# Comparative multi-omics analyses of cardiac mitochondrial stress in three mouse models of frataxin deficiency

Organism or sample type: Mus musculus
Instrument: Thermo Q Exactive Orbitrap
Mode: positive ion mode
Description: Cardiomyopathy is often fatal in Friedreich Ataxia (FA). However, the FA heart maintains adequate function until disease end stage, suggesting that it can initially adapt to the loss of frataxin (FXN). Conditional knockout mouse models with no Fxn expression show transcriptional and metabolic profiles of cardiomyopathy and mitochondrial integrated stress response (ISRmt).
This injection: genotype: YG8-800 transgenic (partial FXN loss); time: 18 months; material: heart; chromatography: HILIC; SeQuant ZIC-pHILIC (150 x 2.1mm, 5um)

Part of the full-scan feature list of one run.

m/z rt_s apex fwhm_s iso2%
273.074 691 1.4e5 6 -
466.124 691 1.3e5 11 -
177.033 691 9.7e4 24 -
529.173 691 8.7e4 7 -
345.105 691 8.6e4 8 -
157.133 691 8.5e4 20 -
294.129 691 8.1e4 10 -
158.081 691 7.2e4 22 -
248.091 691 6.8e4 16 -
427.050 691 3.5e4 20 -
126.074 691 3.4e4 16 -
234.097 691 3.1e4 12 -
335.063 692 3.4e5 10 -
345.070 692 2.7e5 34 -
172.060 692 2.4e5 11 -
317.082 692 2.4e5 10 -
332.068 692 2.3e5 13 -
180.086 692 1.4e5 10 -
85.028 692 1.4e5 5 -
635.136 692 1.4e5 11 -
186.123 692 1.3e5 405 -
172.116 692 1.1e5 343 -
186.034 692 1.0e5 74 -
137.046 692 9.7e4 12 -
169.079 692 9.6e4 58 -
89.071 692 8.9e4 14 -
613.177 692 8.4e4 11 -
179.063 692 8.0e4 20 -
276.155 692 3.9e4 10 -
339.065 692 3.9e4 7 -
447.026 692 3.0e4 16 -
131.034 693 4.9e5 11 -
74.096 693 3.2e5 146 -
131.047 693 1.8e5 10 -
226.037 693 1.8e5 10 -
345.095 693 1.6e5 10 -
637.231 693 1.2e5 17 -
148.499 693 1.1e5 8 -
298.096 693 1.0e5 10 -
392.033 693 9.9e4 12 -
138.066 693 9.3e4 91 -
185.165 693 8.1e4 414 -
125.107 693 8.1e4 407 -
75.031 693 7.3e4 6 -
359.147 694 4.2e5 14 -
170.042 694 2.9e5 12 -
332.094 694 2.9e5 7 -
168.032 694 2.5e5 10 -
230.140 694 1.3e5 60 -
594.398 694 1.2e5 8 -
292.102 694 1.2e5 7 -
252.053 694 1.2e5 6 -
652.228 694 1.0e5 11 -
168.069 694 9.9e4 13 -
267.171 694 8.9e4 391 -
488.106 694 8.6e4 6 -
617.140 694 8.6e4 13 -
339.077 694 7.6e4 11 -
557.078 694 7.2e4 14 -
167.081 694 6.5e4 34 -
157.074 694 4.5e4 34 -
103.062 694 3.7e4 11 -
70.065 694 3.7e4 8 -
457.109 694 3.1e4 6 -
318.176 694 3.0e4 11 -
270.064 695 5.3e5 11 -
198.043 695 4.2e5 10 -
332.038 695 3.0e5 8 -
274.103 695 1.8e5 13 -
220.025 695 1.5e5 7 -
212.084 695 1.3e5 12 -
657.119 695 1.1e5 8 -
213.094 695 1.1e5 24 -
148.097 695 1.0e5 13 -
148.092 695 8.7e4 11 -
148.021 695 8.6e4 10 -
597.123 695 5.4e4 6 -
130.040 695 3.1e4 8 -
293.084 696 4.8e5 12 -
206.048 696 2.0e5 10 -
152.038 696 1.5e5 10 -
180.105 696 1.4e5 68 -
208.063 696 1.3e5 8 -
306.129 696 8.7e4 12 -
161.079 696 7.3e4 41 -
317.095 696 7.3e4 7 -
326.030 696 6.6e4 10 -
153.066 696 6.0e4 33 -
194.048 696 5.4e4 6 -
575.141 696 5.4e4 5 -
147.055 696 5.1e4 4 -
136.076 696 5.1e4 8 -
305.101 696 4.5e4 6 -
117.066 698 1.1e5 12 -
246.119 698 8.2e4 8 -
213.123 698 6.7e4 50 -
386.191 698 4.8e4 11 -
309.165 698 4.8e4 22 -
236.073 698 4.5e4 27 -
125.090 698 4.0e4 23 -
